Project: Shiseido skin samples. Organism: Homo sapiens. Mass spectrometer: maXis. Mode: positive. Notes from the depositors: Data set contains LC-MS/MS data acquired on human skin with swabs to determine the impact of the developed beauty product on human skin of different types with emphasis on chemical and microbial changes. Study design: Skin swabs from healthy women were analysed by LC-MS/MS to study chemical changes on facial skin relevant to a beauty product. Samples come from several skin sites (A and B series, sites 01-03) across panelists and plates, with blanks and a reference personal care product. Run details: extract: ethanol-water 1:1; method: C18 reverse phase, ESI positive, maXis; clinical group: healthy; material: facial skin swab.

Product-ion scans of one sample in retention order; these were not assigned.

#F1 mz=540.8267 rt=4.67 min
strong (>30%): 103.0744 117.0880 133.0840 158.0913 177.1099 186.0904 199.1257 217.1237 222.1635 235.0969 254.9079 291.0999 320.1676 353.2233 372.2102 374.7940 389.1172 475.8180 476.0402 488.9592 496.8297 536.4453

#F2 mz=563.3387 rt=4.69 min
strong (>30%): 133.0834 177.1150 517.2493 561.3414
medium (5-30%): 85.0676 103.0745 117.0898 147.0992 191.1228 197.0972 219.1592 233.1399 239.1532 307.2082 359.2097 371.1462 392.9536 401.2319 408.2441 463.2613 515.0551 560.8806

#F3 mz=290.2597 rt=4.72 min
strong (>30%): 122.0778 243.2553 244.2573 247.9418 251.0880 252.1485 255.0883 266.9410 271.9235 272.2598 288.2934
medium (5-30%): 121.0973 171.0308 207.0675 236.2036 242.2457 251.7325 254.2200 259.8023 264.0747

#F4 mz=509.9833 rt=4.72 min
strong (>30%): 507.5005 508.0001
medium (5-30%): 103.0702 121.0635 149.0931 228.9005 235.1654 247.0937 248.1725 254.9704 261.1327 267.1504 293.1690 319.0407 347.1235 369.2092 408.2391 451.4930 460.4189 469.6748 498.4922 498.9878

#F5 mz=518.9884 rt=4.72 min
strong (>30%): 87.0455 96.0640 103.0761 117.0902 181.1229 193.0817 207.1504 226.1426 312.1914 417.2771 459.2664 462.8766 499.8648 501.2878 501.3070 507.4982 507.5393 508.4158 508.5053 510.4970 516.5171 517.3106

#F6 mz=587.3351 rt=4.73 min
strong (>30%): 587.3399
medium (5-30%): 133.0818 143.1283 144.1107 147.0896 165.1140 245.1028 247.1279 277.1865 287.1559 335.1169 389.2279 422.3312 424.1600 452.7776 470.8192 532.5132 551.5857 555.1348 570.9858 584.8735 585.3276

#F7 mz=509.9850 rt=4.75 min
strong (>30%): 103.0748 117.0897 133.0845 205.1372 225.0603 338.1617 451.4920 507.2899 507.4947
medium (5-30%): 96.0129 111.0745 137.0716 175.9919 219.0767 249.1727 254.9198 273.1246 330.4017 367.0306 459.6930 498.5034 499.1724

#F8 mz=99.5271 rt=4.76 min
strong (>30%): 88.0212
medium (5-30%): 90.8872

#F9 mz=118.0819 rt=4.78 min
strong (>30%): 118.0837
medium (5-30%): 100.0251

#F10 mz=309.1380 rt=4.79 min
strong (>30%): 103.0565 107.0482 133.0631 137.0580 147.0796 154.0747 161.0657 162.0658 173.1035 217.8841 235.0685 249.1245 255.1461 260.8803 290.2450 299.2494 301.1746
medium (5-30%): 109.0639 128.0793 169.1006 212.9162 301.9015

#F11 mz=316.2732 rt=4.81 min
strong (>30%): 280.2624 298.2737
medium (5-30%): 81.0673 197.1901 215.2039 250.2532 251.2488 257.0787 260.2343 262.2602 278.2448 281.2674
weak (<5%): 95.0838 109.0996 178.0880 214.2149 235.2372 236.1279 261.2347 263.2300 263.2516 273.1382

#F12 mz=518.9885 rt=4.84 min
strong (>30%): 103.0759 177.1122 199.0949 453.9519 498.4927 507.4985 508.0030 517.3057
medium (5-30%): 103.1004 147.1053 193.1070 211.1436 225.1146 337.2308 419.2175 437.7892 463.2804 480.4742 491.2515 509.2894 515.7889 516.4803

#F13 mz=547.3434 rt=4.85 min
strong (>30%): 103.0739 117.0909 133.0859 545.3793
medium (5-30%): 89.0584 147.1009 161.1109 177.0715 177.1082 180.1025 183.1226 185.1167 191.1280 199.1303 213.1123 231.1468 235.1526 246.0699 251.1714 349.9702 461.2918 545.3478

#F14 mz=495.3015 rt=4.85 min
strong (>30%): 89.0616 103.0748 117.0862 133.0843 209.1269 235.1503 472.9626 493.3170
medium (5-30%): 101.0638 129.0943 133.1042 177.0902 177.1085 199.0898 205.1435 365.1631 389.8488 398.8559 461.2931 469.3041 476.3097 493.2612

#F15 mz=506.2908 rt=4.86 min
strong (>30%): 89.0583 103.0728 133.0865 134.0894 147.1031 177.1142 221.1343 230.7759 498.6748 503.3076 503.8257 504.2983 504.3280 504.6162
medium (5-30%): 165.0969 206.1407 247.9314 282.0543 308.9216 319.1767 475.1422 498.4920

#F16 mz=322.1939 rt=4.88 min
strong (>30%): 140.0367
medium (5-30%): 141.0392 142.0337
weak (<5%): 95.0867 99.9872 122.0269 232.0786 238.9069 245.1063 285.1909 298.9089 315.9168

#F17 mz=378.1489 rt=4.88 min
strong (>30%): 360.1529
medium (5-30%): 175.1066 195.9917 196.2136 205.1563 213.0947 213.1592 220.9121 240.2400 256.1618 284.1447 293.1651 298.9157 302.2000 320.2154 322.8942 330.1102 330.9027 334.2450 360.3667 361.2336 369.0809

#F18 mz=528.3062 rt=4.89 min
strong (>30%): 89.0584 103.0750 117.0914 118.0976 121.0851 133.0980 171.1188 177.1114 180.1080 219.1168 240.2237 253.1361 311.2082 337.8435 386.9878 389.1912 507.5025 507.9960 524.9807 525.8389 526.3185 526.3476

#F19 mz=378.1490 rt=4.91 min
strong (>30%): 360.1534
medium (5-30%): 147.1123 188.1184 223.1769 231.9994 233.8964 237.1777 240.2361 257.0914 270.1746 284.1850 288.1869 299.9015 320.2142 360.2081 361.1558 368.8746 369.1588
weak (<5%): 194.9109 340.9164 367.1895 369.8596

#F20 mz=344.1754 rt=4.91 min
strong (>30%): 162.0179
medium (5-30%): 127.0128 148.1252 164.0134 240.2259 241.2426 249.0637 253.0770 261.0599 272.8902 302.2128 313.1589 335.3914
weak (<5%): 226.2186 278.8817

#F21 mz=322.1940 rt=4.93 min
strong (>30%): 140.0363
medium (5-30%): 141.0389
weak (<5%): 142.0307

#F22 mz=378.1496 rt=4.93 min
strong (>30%): 360.1550
medium (5-30%): 147.0061 185.0130 197.1132 225.0249 231.9939 240.2315 241.1566 249.9930 284.1885 297.8368 313.1275 317.2274 320.0941 321.2042 330.8915 331.2086 347.1655 359.7351 361.1517 362.1730 363.2728

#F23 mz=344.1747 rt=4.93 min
strong (>30%): 162.0188
medium (5-30%): 99.0468 157.0979 164.0203 164.0482 165.0159 176.9099 178.9240 185.0450 206.0021 209.1139 213.8797 219.0290 226.2122 240.2323 246.8840 281.8714
weak (<5%): 162.0948 342.2784

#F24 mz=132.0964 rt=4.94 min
strong (>30%): 86.0955
medium (5-30%): 78.5318 100.5064

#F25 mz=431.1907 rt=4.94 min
strong (>30%): 133.0624 297.1318
medium (5-30%): 111.0400 117.0231 129.0506 131.0533 134.0665 148.1032 180.0742 225.1660 279.1219 284.1661 298.1311 299.1071 299.1390 327.8207 364.9810 403.3342 406.1535 421.2077 429.2499 429.2835

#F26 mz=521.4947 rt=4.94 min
strong (>30%): 147.0973 240.2446 437.2480 441.4902 507.4916 507.9965 519.1879 519.2814 519.3279
medium (5-30%): 129.0901 133.0861 195.0955 279.0856 374.2458 377.1563 404.2440 412.8463 445.2512 453.9874 485.8632 505.1227 518.0542

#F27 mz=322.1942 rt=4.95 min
strong (>30%): 140.0376
medium (5-30%): 141.0386 143.0997 166.9270 172.0832 224.8934 227.1774 245.9132 248.0771 267.0831 273.1224 298.9576 314.0525 314.1659
weak (<5%): 85.1072 140.0758 142.0334 262.0626 284.2437 298.9977

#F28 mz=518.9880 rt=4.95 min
strong (>30%): 89.0591 101.0562 131.0854 133.0844 235.1534 317.1670 353.3991 414.8676 498.5044 507.5045 507.9993 516.4988 517.3082
medium (5-30%): 135.0960 161.1302 215.8875 364.6983 409.1763 419.1776 419.2504 480.4666 498.9883

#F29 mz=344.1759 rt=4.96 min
strong (>30%): 162.0210 175.0899 226.2152 227.1916 235.9491 239.0648 240.2325 240.2527 272.8921 289.8983 311.1418 329.1705 342.1521
medium (5-30%): 235.8263 326.1442

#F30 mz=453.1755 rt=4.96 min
strong (>30%): 123.0800 194.0709 223.1494 229.1238 244.8591 265.9561 287.0842 295.1690 310.8423 316.0801 316.7726 328.9477 335.1489 368.2591 377.6918 379.1621 386.9672 388.9048 411.8835 424.8933 441.7433 450.3044

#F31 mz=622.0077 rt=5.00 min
strong (>30%): 87.0438 89.0574 133.0835 175.0940 177.1107 227.9258 248.9193 265.9480 287.9493 351.9613 419.4677 541.0131 619.3284 620.3857
medium (5-30%): 146.0922 254.9226 283.1905 294.1875 395.9341 475.9906 558.0140 605.3815

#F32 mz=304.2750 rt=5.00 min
strong (>30%): 98.9697 207.0106 209.1478 228.9434 233.2237 233.8948 243.0583 244.1173 249.9306 250.2468 268.2593 269.1367 285.2806 286.2810 287.2808
medium (5-30%): 211.0639 258.9799 272.0909 298.0455

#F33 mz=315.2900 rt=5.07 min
strong (>30%): 254.2473 255.2500 298.2697
medium (5-30%): 88.0722 115.0903 132.1021 155.1065 185.1926 211.1361 238.1049 239.1409 241.1160 242.9404 256.2581 256.9459 272.1371 299.2076 299.2928
weak (<5%): 254.8837

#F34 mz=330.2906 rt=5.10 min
strong (>30%): 294.2802
medium (5-30%): 133.0966 178.0976 184.0755 185.1195 193.0913 211.2041 215.1051 223.0538 227.0458 229.1128 262.2497 264.2682 265.2635 277.2715 280.1523 292.2621 295.2889 312.3051 312.9409 313.9271 322.1902

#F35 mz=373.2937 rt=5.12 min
strong (>30%): 254.2474
medium (5-30%): 255.2494
weak (<5%): 256.2634

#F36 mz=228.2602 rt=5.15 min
strong (>30%): 149.0086 171.0750 209.0277 209.9526 211.9912

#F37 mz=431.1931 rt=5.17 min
strong (>30%): 119.0839 135.0814 415.2122
medium (5-30%): 91.0530 120.0860 133.0637 139.1103 144.0273 230.1320 247.1325 253.1235 254.2554 268.1110 279.1201 281.1355 298.2777 311.2024 333.1978 369.0288 375.8509 383.8542 416.2112

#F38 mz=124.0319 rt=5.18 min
strong (>30%): 86.9550 86.9992 88.9880 107.0587

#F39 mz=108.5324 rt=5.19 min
strong (>30%): 97.5128 98.5127
medium (5-30%): 90.9441

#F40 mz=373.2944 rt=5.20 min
strong (>30%): 268.2626 269.2661
medium (5-30%): 254.2467 270.2729 371.3211
weak (<5%): 157.0762 163.0843 211.2116 215.1283 243.1454 244.1418 256.0222 325.1380 339.1104 359.2681 367.1588 371.2162

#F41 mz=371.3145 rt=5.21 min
strong (>30%): 268.2629
medium (5-30%): 269.2659

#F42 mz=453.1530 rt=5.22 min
strong (>30%): 87.0819 89.0560 103.0710 117.0915 125.0986 127.1116 133.0837 147.1022 155.1032 173.0452 173.1260 177.1080 194.1323 211.1314 246.1379 320.6920 369.2487 372.7080 387.3564
medium (5-30%): 217.0824 273.1581 369.2026

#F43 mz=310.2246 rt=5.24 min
strong (>30%): 109.1005 117.0725 149.1314 161.0891 166.0693 236.0834 247.0508 291.1869 296.9188
medium (5-30%): 264.2069

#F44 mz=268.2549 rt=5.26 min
strong (>30%): 133.9680 197.0952 250.1460 250.9387 252.9613

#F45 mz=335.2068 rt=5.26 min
strong (>30%): 165.0944 170.1116 183.1761 195.0992 206.8798 243.0579 249.1485 264.8678 270.9012 281.0670 289.9088 300.8654
medium (5-30%): 245.1218 252.8676 258.1717 327.3905

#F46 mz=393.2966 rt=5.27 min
strong (>30%): 159.0327 177.0953 184.0789 188.9112 189.1068 205.1447 227.0681 229.0699 251.0811 261.1405 273.0621 281.1744 291.2454 299.0778 307.8876 313.8637 319.1738 352.9276 367.8748 390.8897 391.2010 391.2431

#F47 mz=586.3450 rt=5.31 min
strong (>30%): 87.0419 89.0573 117.0892 131.0715 133.0865 147.1020 155.0726 177.1008 187.1326 237.1443 277.2090 330.6813 360.1155 381.3419 402.9604 408.8421 416.1840 505.8554 509.2922 513.7426 583.8807 584.4064

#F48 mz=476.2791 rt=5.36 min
strong (>30%): 103.0725 107.0836 111.0038 117.0866 127.1143 129.0886 166.0916 167.1064 195.0842 201.0654 223.1535 229.0684 232.9359 239.0994 299.9339 321.1377 340.1273 387.2122 397.3553 426.7506 473.2848 473.5203

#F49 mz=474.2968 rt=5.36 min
strong (>30%): 103.0721 107.0828 117.0933 131.1076 133.0800 134.0849 163.1103 183.0697 199.0932 245.1613 249.1096 255.0570 264.8802 265.1416 283.1741 299.1728 303.0784 341.8666 389.2326 415.3218 441.2563 472.3342

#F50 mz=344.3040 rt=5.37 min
strong (>30%): 308.2937
medium (5-30%): 102.0522 163.0770 194.1122 201.0230 218.2023 226.2230 239.9275 278.2840 287.1775 290.2859 296.3072 306.2926 307.2776 309.3002 311.2810 326.2571 326.3067 327.3053 327.9208 328.3079 334.9095

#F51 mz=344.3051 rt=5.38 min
strong (>30%): 308.2924 326.2983
medium (5-30%): 110.0955 119.0985 161.0100 161.0798 233.0670 248.8864 249.1143 265.2495 278.2906 279.2918 290.2850 290.8926 291.2786 299.1868 309.3364 325.2570 329.1992 342.2567
weak (<5%): 306.1731 310.8487

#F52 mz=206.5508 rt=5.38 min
strong (>30%): 105.0322 197.0081
medium (5-30%): 106.0390 160.9924 164.0760 179.0006 181.0343 198.0220 201.0044
weak (<5%): 106.9276 149.8250

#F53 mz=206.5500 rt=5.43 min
strong (>30%): 105.0331 178.9996 197.0084
medium (5-30%): 106.0314 147.1153 152.9557 169.0831

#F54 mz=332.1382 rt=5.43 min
strong (>30%): 149.0586
medium (5-30%): 105.0339 137.0932 150.0609 153.0888 154.8197 193.0885 195.0985 249.0373 261.0995 264.1676 274.8882 281.1082 293.2635 315.1258 315.1931 330.3340
weak (<5%): 330.2174

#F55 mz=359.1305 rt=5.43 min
strong (>30%): 190.9503 341.1281
medium (5-30%): 93.0687 136.9222 149.0611 154.9335 172.9395 205.0378 226.2232 228.9028 237.8869 255.2419 261.9030 273.1912 299.1129 323.1129 330.6761 341.0700 342.1298 342.1795 348.8722 357.0903

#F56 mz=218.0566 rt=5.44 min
strong (>30%): 105.0342 197.0103 204.0509 212.0129
medium (5-30%): 160.9816

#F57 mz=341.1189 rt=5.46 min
strong (>30%): 136.9211 164.9991 190.9487 208.9639 263.0840 282.2737 318.1380 329.1710 331.6532 339.2681
medium (5-30%): 172.9447 183.1728 192.8816 205.0960 228.8977 259.0758 270.8593 282.1293 305.0911 325.1646

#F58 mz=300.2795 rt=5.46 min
strong (>30%): 282.2788 283.2811
medium (5-30%): 107.0859 252.2671 264.2704 282.1768 283.3228 284.2829
weak (<5%): 96.0796 211.2038 239.9300 248.9354 265.0913 271.1428 278.9449 279.1963 285.1037

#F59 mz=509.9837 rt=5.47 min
strong (>30%): 499.4898 507.4911
medium (5-30%): 85.0377 91.0534 136.1251 175.1305 177.1150 221.1281 244.9486 248.9737 306.3831 307.9869 309.2593 337.2433 409.2099 433.9590 486.7486 493.7986 498.4878 500.2559 502.5700 502.9956

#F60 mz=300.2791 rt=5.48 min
strong (>30%): 282.2761
medium (5-30%): 264.2691 283.2838 291.1495
weak (<5%): 89.0412 164.0733 199.0606 202.9448 203.0274 211.2084 247.0733 252.2671 258.1646 265.2621 273.1579 282.3307

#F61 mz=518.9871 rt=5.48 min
strong (>30%): 121.0558 133.0834 217.0674 409.8026 429.2553 451.8686 464.1846 467.0685 498.4964 507.4919 508.4958 510.0003
medium (5-30%): 175.0944 233.0773 256.9635 264.2361 314.0737 343.8252 390.3602 420.8269 496.0161 517.3490

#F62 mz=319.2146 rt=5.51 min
strong (>30%): 301.2057 319.2186
medium (5-30%): 194.9099 215.9177 223.1633 233.9008 245.0696 247.0892 265.1350 272.9443 279.9217 287.9278 290.1649 296.1243 300.9015

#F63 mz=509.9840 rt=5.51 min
strong (>30%): 321.9529 349.1316 441.9206 480.4897 498.4932 507.4962
medium (5-30%): 120.0166 123.0400 131.1026 151.1096 223.1749 282.9273 354.9529 378.1452 410.7626 442.4876 451.4952 464.7209 469.2617 489.7113 499.4987 507.3073
